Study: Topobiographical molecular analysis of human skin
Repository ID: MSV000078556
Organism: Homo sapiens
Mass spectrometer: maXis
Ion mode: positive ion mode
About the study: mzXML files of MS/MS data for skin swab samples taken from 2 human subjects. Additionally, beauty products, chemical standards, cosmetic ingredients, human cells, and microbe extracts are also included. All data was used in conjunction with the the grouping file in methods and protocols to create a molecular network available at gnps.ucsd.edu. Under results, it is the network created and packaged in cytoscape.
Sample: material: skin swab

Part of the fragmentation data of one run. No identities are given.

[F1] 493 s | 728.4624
high (>30%):
603.444; 647.470
mid (10-30%):
604.447; 648.472; 649.475
low (<10%):
135.105; 186.130; 337.102; 365.135; 366.273; 467.332; 501.142; 557.413; 598.478; 604.104; 605.451; 627.501; 628.513; 643.515; 644.517; 650.490; 678.978

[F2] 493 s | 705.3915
high (>30%):
705.383
mid (10-30%):
585.432
low (<10%):
177.108; 195.060; 221.073; 221.137; 239.085; 243.115; 365.135; 366.130; 405.297; 586.437; 588.456; 601.418; 603.441; 604.441; 605.445; 625.427; 625.492; 626.439; 626.510; 627.513

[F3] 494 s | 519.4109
high (>30%):
173.153; 510.891; 511.392; 513.369; 519.403
mid (10-30%):
115.110; 117.089; 175.130; 214.151; 231.193; 232.199; 233.168; 251.187; 269.719; 270.220; 272.195; 371.242; 405.309; 427.295; 511.890; 512.393; 513.869

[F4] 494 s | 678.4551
high (>30%):
365.133; 598.486; 599.487; 603.439
mid (10-30%):
337.104; 366.137; 581.455; 582.466
low (<10%):
204.158; 220.149; 227.125; 445.338; 496.271; 538.316; 547.720; 601.491; 617.261; 621.397; 629.442; 657.462; 675.336; 675.498

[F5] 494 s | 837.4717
high (>30%):
837.462
mid (10-30%):
717.513; 736.523
low (<10%):
173.165; 243.176; 265.103; 387.288; 493.351; 630.448; 673.487; 706.408; 718.512; 719.517; 735.521; 737.526; 738.530; 739.534; 749.413; 750.413; 757.572; 758.550; 835.605

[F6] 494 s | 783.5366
high (>30%):
686.539; 687.548; 691.495
mid (10-30%):
688.547; 692.501
low (<10%):
193.130; 227.206; 281.155; 325.230; 331.224; 421.259; 511.340; 534.310; 619.213; 645.424; 647.468; 663.444; 669.514; 707.481; 751.387; 754.511; 781.093

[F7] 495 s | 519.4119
high (>30%):
510.891; 511.392; 519.404
mid (10-30%):
115.110; 173.152; 269.717; 511.895; 513.368; 513.871
low (<10%):
117.090; 175.134; 214.154; 231.194; 233.173; 241.199; 243.175; 270.220; 272.195; 298.739; 301.218; 330.238; 514.370

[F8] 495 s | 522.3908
high (>30%):
173.152; 510.891; 511.392; 511.894; 513.368; 513.869; 519.405; 519.905; 522.385
mid (10-30%):
115.112; 117.091; 214.154; 231.194; 233.175; 243.174; 269.721; 272.196; 298.736; 512.398; 514.371; 520.406
low (<10%):
301.218

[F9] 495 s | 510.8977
high (>30%):
115.112; 173.153; 214.153; 231.193; 269.719; 298.739; 347.275; 405.320; 462.354; 464.833
mid (10-30%):
117.090; 175.129; 233.174; 243.175; 270.225; 272.193; 289.237; 299.242; 301.206; 309.228; 327.758; 465.331

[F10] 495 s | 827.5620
high (>30%):
730.568; 731.567; 735.521
low (<10%):
147.078; 173.154; 207.014; 214.154; 219.108; 261.059; 303.114; 354.202; 546.163; 548.349; 582.775; 670.385; 713.539; 732.570; 733.402; 733.577; 736.525; 766.382; 810.508

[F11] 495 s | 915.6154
high (>30%):
818.624; 819.624; 823.576
mid (10-30%):
341.934; 749.411; 789.983; 820.628; 824.580
low (<10%):
107.969; 111.042; 173.151; 187.948; 233.174; 251.073; 290.245; 321.926; 563.952; 565.967; 772.388; 780.576; 844.553; 899.592

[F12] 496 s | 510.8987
high (>30%):
115.111; 117.091; 173.153; 231.195; 243.178; 269.718; 298.738; 510.892
mid (10-30%):
174.155; 175.130; 185.136; 214.155; 233.173; 241.200; 270.219; 289.236; 291.216; 299.242; 309.223; 347.276; 405.316; 463.358

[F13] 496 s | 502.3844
high (>30%):
115.111; 117.089; 173.152; 175.132; 233.175; 291.214; 349.255
mid (10-30%):
115.072; 116.084; 118.092; 195.144; 231.192; 251.185; 292.212; 350.256; 407.295; 408.291; 425.311; 465.339; 467.372; 499.394; 500.401

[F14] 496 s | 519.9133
high (>30%):
173.153; 510.891; 511.392; 513.369; 519.906
mid (10-30%):
115.111; 117.090; 231.194; 243.174; 269.718; 298.740; 511.893; 513.870
low (<10%):
174.156; 214.154; 233.175; 272.196; 289.236; 301.215; 405.318; 512.395; 514.371

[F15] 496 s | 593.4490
high (>30%):
593.441
mid (10-30%):
133.083; 585.434
low (<10%):
115.073; 146.084; 147.100; 210.112; 247.093; 332.263; 343.209; 399.804; 427.085; 429.393; 455.333; 481.955; 544.886; 545.429; 578.927; 584.925; 585.933; 587.406; 587.905

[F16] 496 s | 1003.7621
high (>30%):
173.152; 231.192; 911.628
mid (10-30%):
115.112; 117.090; 159.138; 175.127; 232.196; 233.173; 289.237; 291.212; 347.279; 407.292; 463.353; 837.451; 906.672
low (<10%):
174.158; 290.242; 405.322; 465.338; 907.685; 908.710

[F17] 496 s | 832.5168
high (>30%):
735.522; 736.528
mid (10-30%):
717.505; 731.573; 737.532
low (<10%):
174.142; 193.163; 196.973; 227.198; 243.120; 374.899; 563.376; 730.557; 732.570; 733.567; 735.625; 738.526; 749.402; 756.556; 828.628; 829.687; 830.655

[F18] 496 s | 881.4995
high (>30%):
881.488
mid (10-30%):
761.541; 762.543; 780.556; 781.553
low (<10%):
154.994; 263.090; 366.143; 524.102; 565.355; 669.963; 717.506; 724.240; 763.538; 779.555; 782.549; 793.432; 794.446; 798.868; 801.595; 879.418; 879.634

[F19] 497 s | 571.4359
high (>30%):
571.427
mid (10-30%):
562.924; 563.413
low (<10%):
102.066; 134.090; 177.107; 191.069; 252.171; 254.141; 265.275; 341.352; 358.284; 436.771; 439.246; 440.760; 444.349; 485.234; 540.902; 547.292; 565.400; 569.310; 569.475

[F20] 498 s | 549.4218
high (>30%):
549.415
mid (10-30%):
133.085; 511.396; 540.899; 541.406; 541.902; 543.386; 543.880
low (<10%):
125.093; 177.109; 211.087; 214.160; 233.195; 240.224; 243.123; 243.145; 254.151; 265.168; 276.170; 309.687; 342.245; 512.402

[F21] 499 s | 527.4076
high (>30%):
524.361; 524.861; 525.363
mid (10-30%):
518.885; 527.400
low (<10%):
115.108; 133.085; 173.152; 177.109; 247.048; 317.702; 384.729; 441.328; 503.316; 519.388; 519.885; 521.359; 521.866; 522.866; 524.962; 525.466; 525.864

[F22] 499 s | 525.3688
high (>30%):
521.881; 522.384; 522.887; 525.364
mid (10-30%):
173.154; 214.155; 513.367; 513.873; 514.372; 518.887; 523.387
low (<10%):
115.110; 185.136; 231.194; 232.197; 243.173; 272.194; 273.196; 369.257; 514.866; 519.389; 519.890

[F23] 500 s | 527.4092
high (>30%):
518.892; 524.360; 524.861; 525.362; 527.402
mid (10-30%):
519.389; 519.887; 521.364; 521.861; 525.862
low (<10%):
102.069; 188.104; 221.144; 253.714; 305.229; 317.709; 340.221; 377.807; 384.236; 449.221; 493.387; 525.212

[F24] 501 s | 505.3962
high (>30%):
496.876; 497.377; 499.353; 499.851
mid (10-30%):
173.153; 265.162; 370.727; 497.878
low (<10%):
115.112; 117.089; 145.086; 175.132; 178.119; 204.175; 233.176; 298.167; 371.743; 400.323; 421.365; 423.269; 467.795; 500.356

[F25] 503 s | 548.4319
high (>30%):
231.198; 539.911; 540.414; 540.905; 541.418; 542.889
mid (10-30%):
115.111; 173.154; 175.132; 269.716; 282.290; 284.261; 295.227; 298.733; 301.230; 327.754; 330.231; 337.109; 452.851; 491.927; 510.909; 542.388

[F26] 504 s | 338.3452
high (>30%):
113.096; 123.111; 149.132; 167.928; 177.164; 181.155; 184.168; 199.203; 206.198; 212.198; 226.216; 237.214; 248.246; 250.906; 304.295; 321.314

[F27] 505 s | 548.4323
high (>30%):
539.912; 540.415; 548.428
mid (10-30%):
173.152; 231.196; 269.716; 540.912; 542.389; 542.889
low (<10%):
117.089; 175.132; 209.096; 214.152; 232.198; 241.199; 289.241; 295.215; 298.738; 313.193; 327.759; 405.315; 541.399

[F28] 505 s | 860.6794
high (>30%):
102.065; 111.111; 133.085; 175.091; 281.189; 282.945; 284.962; 309.192; 315.865; 346.788; 366.151; 371.244; 375.924; 517.448; 553.893; 554.380; 749.981; 843.640; 844.633; 845.666; 856.597; 858.633

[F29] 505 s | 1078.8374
high (>30%):
1078.821
low (<10%):
115.112; 173.151; 231.192; 233.168; 260.931; 289.232; 393.806; 411.208; 518.844; 617.329; 617.424; 697.541; 904.551; 1063.798

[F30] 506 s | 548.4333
high (>30%):
173.152; 539.910; 540.413; 548.425
mid (10-30%):
115.111; 298.739; 540.915; 542.388; 542.888
low (<10%):
117.090; 214.153; 231.194; 233.175; 243.175; 269.719; 272.194; 289.237; 299.240; 301.216; 356.783; 541.413; 543.392

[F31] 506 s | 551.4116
high (>30%):
173.151; 539.913; 540.412; 540.916; 542.388; 542.890; 548.425; 548.926; 549.429
mid (10-30%):
115.110; 117.090; 174.156; 175.130; 185.131; 231.192; 233.174; 269.717; 272.197; 289.233; 301.217; 541.413; 543.394

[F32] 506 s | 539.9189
high (>30%):
115.112; 117.091; 173.152; 175.129; 214.152; 231.193; 232.200; 233.173; 269.717; 272.202; 272.698; 289.227; 299.241; 299.736; 301.218; 327.763; 356.781; 365.288; 482.371
mid (10-30%):
243.173; 309.220; 347.272

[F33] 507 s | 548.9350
high (>30%):
539.912; 540.414; 548.927
mid (10-30%):
115.111; 117.089; 173.153; 231.195; 233.173; 269.718; 540.916; 542.391; 542.890
low (<10%):
174.156; 175.131; 214.154; 270.220; 272.196; 289.235; 298.739; 327.759; 541.414; 543.392

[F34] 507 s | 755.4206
high (>30%):
365.134; 366.139
mid (10-30%):
173.152; 751.570
low (<10%):
115.109; 176.982; 227.204; 231.197; 234.178; 235.157; 250.195; 264.201; 269.720; 272.217; 277.083; 282.818; 289.233; 364.771; 367.138; 615.375; 746.538; 752.062

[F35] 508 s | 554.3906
high (>30%):
550.902; 551.405; 551.906; 554.384
mid (10-30%):
173.152; 214.154; 243.174; 542.392; 542.890; 543.392; 552.409
low (<10%):
115.112; 231.195; 233.170; 272.196; 272.699; 301.213; 330.240; 330.739; 371.241; 427.305; 543.893

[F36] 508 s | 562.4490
high (>30%):
562.443
mid (10-30%):
550.873; 551.393; 553.930; 559.396; 559.893; 560.882
low (<10%):
115.110; 117.092; 123.939; 197.081; 231.191; 259.151; 310.209; 311.197; 327.899; 337.101; 378.790; 516.392; 554.430; 554.930; 558.890

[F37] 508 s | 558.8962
high (>30%):
115.075; 151.056; 159.140; 173.155; 211.136; 231.194; 247.070; 249.039; 251.160; 253.163; 280.186; 289.003; 309.712; 338.240; 356.957; 528.494; 539.283; 550.370; 550.878; 551.380; 553.924; 554.444

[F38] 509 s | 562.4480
high (>30%):
559.393; 562.440
mid (10-30%):
173.152; 553.928; 554.431; 559.887
low (<10%):
116.110; 117.090; 135.043; 195.141; 262.075; 275.128; 291.215; 365.139; 368.258; 435.786; 513.375; 550.383; 554.939; 558.888; 559.855; 560.385

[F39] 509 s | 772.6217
high (>30%):
772.616
mid (10-30%):
177.113; 227.202; 291.212; 770.592
low (<10%):
114.860; 115.110; 117.089; 173.148; 217.112; 231.197; 233.175; 243.181; 250.214; 347.278; 407.306; 433.101; 451.658; 553.883; 753.536; 755.590; 755.731

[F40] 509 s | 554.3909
high (>30%):
550.903; 551.406; 551.906; 554.384
mid (10-30%):
173.152; 214.154; 542.389; 542.890; 543.394; 552.407
low (<10%):
115.111; 174.156; 185.132; 231.194; 233.173; 243.175; 272.198; 272.697; 301.217; 330.240; 429.280; 543.894

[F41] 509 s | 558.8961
high (>30%):
173.149; 309.204; 550.379; 553.921; 554.427; 558.889
mid (10-30%):
115.110; 174.155; 231.191; 280.189; 281.182; 292.217; 338.734; 396.272; 463.365; 520.131; 540.426; 550.880; 551.381; 554.305; 555.381; 556.426

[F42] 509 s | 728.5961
high (>30%):
728.586
mid (10-30%):
711.564; 712.563
low (<10%):
107.973; 126.096; 133.085; 177.111; 185.114; 221.136; 254.278; 337.102; 338.104; 365.138; 396.414; 408.262; 416.307; 461.305; 553.383; 553.881; 670.205; 680.943; 710.332

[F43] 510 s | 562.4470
high (>30%):
562.444
mid (10-30%):
173.152; 553.926; 554.428; 558.888; 559.392; 559.899
low (<10%):
115.111; 191.016; 231.193; 233.171; 289.246; 338.730; 423.199; 540.411; 550.376; 550.873; 551.381; 555.426; 559.864; 560.385; 560.858

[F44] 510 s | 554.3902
high (>30%):
550.902; 551.404; 551.907; 554.383
mid (10-30%):
173.152; 542.388; 542.890; 543.394; 552.408
low (<10%):
115.111; 174.156; 214.153; 231.194; 243.174; 244.176; 272.196; 272.698; 301.216; 301.717; 330.237; 330.740; 543.893

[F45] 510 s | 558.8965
high (>30%):
173.152; 249.058; 347.274; 550.370; 550.879; 551.378; 553.926; 554.428; 555.386; 558.894
mid (10-30%):
128.081; 231.195; 231.229; 251.163; 275.154; 281.182; 283.186; 338.218; 372.260; 468.847; 551.863; 555.898

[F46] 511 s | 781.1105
high (>30%):
115.111; 117.090; 118.094; 131.078; 173.153; 203.165; 206.120; 231.201; 233.175; 261.076; 265.962; 283.266; 365.145; 553.379; 560.370; 562.622; 756.694; 772.072; 772.609; 778.579; 779.088; 779.569

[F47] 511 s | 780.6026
high (>30%):
780.591
mid (10-30%):
115.112; 116.114; 173.150; 175.135; 231.194; 233.173; 365.125; 429.274; 772.568
low (<10%):
115.078; 117.094; 159.137; 174.146; 185.146; 223.067; 269.720; 387.276; 389.239; 427.324; 641.929; 779.083

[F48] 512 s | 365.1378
high (>30%):
365.135
low (<10%):
109.100; 149.025; 172.974; 243.106; 287.128

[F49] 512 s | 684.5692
high (>30%):
684.564
mid (10-30%):
667.534; 668.543
low (<10%):
109.061; 115.113; 133.083; 169.193; 177.113; 191.148; 221.139; 243.182; 253.863; 300.210; 310.188; 341.333; 342.345; 366.141; 383.280; 385.368; 389.737; 553.379; 669.536

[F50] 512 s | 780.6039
high (>30%):
115.111; 122.072; 173.154; 176.135; 227.198; 231.193; 233.174; 234.180; 250.903; 269.713; 291.213; 357.288; 409.175; 463.336; 539.433; 577.269; 597.375; 650.805; 663.966; 778.234
mid (10-30%):
159.134; 175.133

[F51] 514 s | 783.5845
high (>30%):
780.596; 781.095; 781.594; 783.574
mid (10-30%):
173.151
low (<10%):
115.110; 117.090; 141.112; 175.132; 233.204; 272.701; 289.241; 298.741; 327.756; 441.311; 444.345; 499.264; 504.360; 581.403; 739.699; 772.068; 772.585

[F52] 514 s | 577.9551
high (>30%):
173.151; 568.934; 569.432; 571.410; 577.947
mid (10-30%):
162.904; 198.051; 214.149; 233.165; 270.717; 291.717; 308.248; 324.091; 337.104; 385.248; 407.788; 493.260; 493.366; 560.083; 569.934; 571.918; 576.447

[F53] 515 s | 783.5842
high (>30%):
780.597; 781.095; 781.596; 783.576
mid (10-30%):
117.089; 173.153
low (<10%):
108.085; 111.118; 115.112; 157.120; 174.155; 231.197; 289.229; 387.272; 394.801; 438.345; 714.562; 772.081; 772.578; 777.491; 780.817; 781.247

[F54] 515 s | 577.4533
high (>30%):
568.932; 569.433; 577.445
mid (10-30%):
569.938; 571.405
low (<10%):
115.109; 173.152; 231.194; 233.170; 269.719; 270.219; 289.235; 298.741; 301.717; 337.101; 347.278; 365.129; 405.318; 444.349; 571.918; 572.407; 575.407

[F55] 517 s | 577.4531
high (>30%):
568.933; 577.447
mid (10-30%):
173.151; 569.436; 569.940
low (<10%):
115.111; 117.091; 174.155; 175.132; 233.173; 243.174; 269.716; 270.220; 272.196; 289.232; 298.740; 330.239; 349.252; 570.436; 570.940; 571.413; 571.910

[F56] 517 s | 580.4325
high (>30%):
568.930; 569.435; 577.445; 577.947; 578.450; 580.426
mid (10-30%):
115.111; 173.153; 569.937; 571.411; 571.914
low (<10%):
117.091; 175.133; 231.193; 270.219; 272.195; 289.238; 301.218; 327.761; 328.764; 570.433; 572.414

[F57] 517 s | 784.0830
high (>30%):
780.591; 781.094; 781.594
mid (10-30%):
117.089; 173.154; 782.097
low (<10%):
115.109; 137.137; 174.156; 231.193; 233.172; 289.239; 311.216; 338.105; 388.466; 405.307; 543.378; 772.087; 772.584; 775.560; 780.460; 782.361

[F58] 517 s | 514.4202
high (>30%):
514.417
mid (10-30%):
105.031; 106.038; 117.087; 123.042; 144.925; 145.119; 151.073; 177.091; 221.138; 234.180; 246.120; 339.199; 349.942; 494.298; 512.681
low (<10%):
175.129; 511.387

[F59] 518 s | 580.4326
high (>30%):
568.934; 569.435; 577.446; 577.948; 578.449; 580.426
mid (10-30%):
115.110; 173.152; 231.194; 233.173; 569.935; 570.439; 571.410; 571.910
low (<10%):
117.090; 214.155; 243.174; 269.718; 270.220; 272.195; 298.738; 572.412

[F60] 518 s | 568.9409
high (>30%):
173.152; 231.194; 269.718; 568.933
mid (10-30%):
115.111; 117.090; 175.132; 214.153; 233.174; 243.173; 270.216; 272.195; 289.237; 298.740; 299.241; 301.214; 327.761; 328.264; 347.278; 405.317; 482.369
low (<10%):
385.801

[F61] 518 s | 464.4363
high (>30%):
447.401
mid (10-30%):
195.123; 341.340; 448.406
low (<10%):
125.128; 133.085; 169.190; 175.955; 177.111; 178.121; 196.125; 197.227; 230.045; 253.280; 315.290; 403.371; 445.255; 446.392; 447.216; 448.861; 449.401; 462.352

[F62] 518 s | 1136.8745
high (>30%):
1136.860
low (<10%):
115.071; 115.110; 117.088; 142.075; 173.151; 174.155; 186.056; 233.177; 337.860; 365.140; 424.734; 541.392; 614.276; 693.441; 752.734; 1032.293; 1122.833

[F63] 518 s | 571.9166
high (>30%):
115.111; 173.153; 214.155; 231.194; 298.740; 568.935; 569.433; 571.912
mid (10-30%):
117.090; 175.133; 233.174; 243.175; 269.718; 272.194; 289.235; 291.212; 299.241; 301.218; 327.759; 347.275; 405.323; 569.933
